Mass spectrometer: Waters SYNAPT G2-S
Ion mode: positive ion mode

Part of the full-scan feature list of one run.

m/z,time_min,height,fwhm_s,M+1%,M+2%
790.542,13.96,3.9e2,25,-,-
607.353,13.99,3.0e3,9,34,-
270.279,13.99,1.7e3,23,-,-
665.407,13.99,1.2e3,9,-,-
932.530,13.99,1.1e3,56,-,-
655.565,13.99,1.0e3,27,-,-
798.531,13.99,6.2e2,50,-,-
874.498,13.99,5.8e2,20,-,-
628.465,13.99,5.6e2,23,74,-
762.527,13.99,5.5e2,29,-,-
642.554,13.99,4.4e2,30,-,-
909.708,13.99,4.0e2,33,-,-
900.668,13.99,3.7e2,21,-,-
907.538,14.05,6.3e2,19,-,-
794.684,14.05,6.2e2,36,67,-
934.550,14.05,6.2e2,73,-,-
584.328,14.05,6.0e2,29,-,-
665.547,14.05,5.8e2,69,-,-
282.279,14.05,5.8e2,46,-,-
788.604,14.05,4.8e2,30,-,-
597.487,14.05,4.6e2,122,-,-
580.529,14.05,4.5e2,54,-,-
965.810,14.05,4.3e2,38,-,-
531.406,14.05,3.9e2,63,-,-
700.565,14.05,3.9e2,22,-,-
932.792,14.05,3.6e2,29,-,-
860.536,14.08,1.4e3,38,-,-
789.546,14.08,1.4e3,63,-,-
815.562,14.08,1.2e3,32,65,-
851.500,14.08,9.9e2,52,45,-
792.665,14.08,8.1e2,56,-,-
369.350,14.08,6.4e2,25,-,-
811.525,14.08,4.9e2,44,-,-
628.896,14.08,4.3e2,23,-,-
787.579,14.08,4.0e2,44,-,-
948.504,14.08,3.6e2,30,-,-
835.527,14.12,3.2e3,81,-,-
931.525,14.12,2.1e3,65,-,-
933.623,14.12,1.6e3,48,-,-
602.521,14.12,8.7e2,38,-,-
589.482,14.12,7.1e2,100,52,-
911.730,14.12,6.6e2,50,-,-
945.786,14.12,5.6e2,59,-,-
883.699,14.12,5.6e2,58,-,-
943.483,14.12,5.4e2,54,-,-
809.591,14.12,4.7e2,23,-,-
279.230,14.12,4.6e2,27,-,-
625.512,14.12,4.5e2,21,-,-
876.505,14.12,4.5e2,46,-,-
628.673,14.12,4.4e2,23,-,-
871.595,14.12,3.8e2,36,-,-
764.639,14.12,3.8e2,42,-,-
927.698,14.12,3.7e2,36,-,-
925.518,14.15,1.7e4,123,53,27
932.620,14.15,3.3e3,44,51,24
551.503,14.15,2.7e3,106,-,-
383.330,14.15,1.8e3,88,41,-
935.556,14.15,1.6e3,33,52,-
933.542,14.15,1.4e3,46,-,-
927.719,14.15,1.0e3,38,-,-
615.533,14.15,8.1e2,54,-,-
641.547,14.15,7.9e2,46,-,-
738.624,14.15,6.9e2,28,-,-
840.562,14.15,6.6e2,36,-,-
749.507,14.15,6.4e2,22,-,-
591.495,14.15,5.7e2,94,-,-
629.480,14.15,5.6e2,19,-,-
813.502,14.15,5.1e2,25,-,-
928.709,14.15,4.5e2,11,-,-
296.295,14.15,4.0e2,34,-,-
613.482,14.15,3.9e2,18,-,-
787.601,14.15,3.6e2,27,-,-
710.590,14.15,3.6e2,27,-,-
909.545,14.19,7.2e4,110,51,20
629.542,14.19,6.8e4,132,26,5
859.529,14.19,2.2e3,52,-,-
493.387,14.19,1.9e3,100,36,-
787.485,14.19,1.6e3,32,61,33
850.496,14.19,1.3e3,108,-,-
907.527,14.19,1.0e3,27,54,-
869.552,14.19,9.4e2,22,-,-
794.594,14.19,7.5e2,33,-,-
861.540,14.19,6.8e2,29,-,-
869.721,14.19,6.1e2,38,59,-
627.456,14.19,5.8e2,15,-,-
885.712,14.19,5.6e2,34,-,-
913.578,14.19,5.2e2,22,72,-
922.768,14.19,5.1e2,25,-,-
945.483,14.19,4.3e2,30,-,-
797.631,14.19,4.3e2,58,-,-
747.567,14.19,4.1e2,21,-,-
845.531,14.19,3.7e2,46,68,-
834.524,14.24,5.8e3,92,-,-
771.512,14.24,3.8e3,34,50,16
807.585,14.24,1.9e3,22,80,-
688.154,14.24,1.1e3,42,-,-
313.274,14.24,1.0e3,21,-,-
947.501,14.24,9.0e2,30,-,-
797.528,14.24,9.0e2,18,-,-
850.557,14.24,9.0e2,29,54,-
759.564,14.24,7.6e2,52,47,-
951.534,14.24,5.7e2,46,-,-
628.478,14.24,5.4e2,46,-,-
111.092,14.24,5.2e2,77,-,-
628.802,14.24,5.1e2,19,-,-
929.742,14.24,5.1e2,40,-,-
327.234,14.24,4.9e2,93,-,-
871.736,14.24,4.7e2,34,-,-
124.965,14.24,4.7e2,44,-,-
923.505,14.24,3.9e2,22,-,-
760.563,14.24,3.8e2,18,-,-
910.721,14.24,3.7e2,46,-,-
577.518,14.28,2.7e4,40,39,9
885.545,14.28,4.9e3,52,53,-
605.541,14.28,3.8e3,132,19,-
467.372,14.28,1.4e3,113,-,-
815.554,14.28,1.3e3,34,-,-
875.501,14.28,7.6e2,33,-,-
810.524,14.28,7.5e2,54,-,-
795.592,14.28,6.8e2,31,-,-
338.342,14.28,5.9e2,70,-,-
908.620,14.28,4.9e2,44,81,-
367.336,14.28,4.5e2,11,-,-
368.424,14.28,4.4e2,9,-,-
591.501,14.28,4.2e2,8,-,-
441.296,14.28,3.9e2,13,-,-
804.604,14.28,3.9e2,16,-,-
575.503,14.31,2.8e3,115,-,-
772.515,14.31,1.8e3,32,-,-
858.523,14.31,1.6e3,52,-,-
901.517,14.31,1.2e3,68,58,-
771.609,14.31,6.5e2,54,58,-
947.627,14.31,6.5e2,32,-,-
927.733,14.31,5.8e2,18,-,-
649.513,14.31,5.7e2,42,65,-
790.552,14.31,5.1e2,23,-,-
611.538,14.31,3.7e2,13,-,-
766.654,14.34,2.9e3,63,51,-
928.519,14.34,8.5e2,11,67,-
949.504,14.34,6.8e2,25,-,-
187.144,14.34,6.1e2,40,-,-
443.333,14.34,3.9e2,27,-,-
631.492,14.38,6.6e2,29,-,-
280.096,14.41,8.3e2,63,-,-
928.727,14.41,5.3e2,50,-,-
629.494,14.47,6.4e2,13,-,-
645.550,14.47,4.4e2,13,-,-
98.976,14.50,2.4e3,13,-,-
325.212,14.50,5.8e2,21,-,-
1034.380,14.53,2.3e3,8,-,-
768.121,14.57,2.7e4,8,21,-
428.036,14.57,4.7e3,11,-,-
384.564,14.57,3.1e3,8,-,-
261.127,14.57,1.9e3,6,-,-
136.062,14.60,1.1e3,8,-,-
982.472,14.84,1.4e3,2,-,-
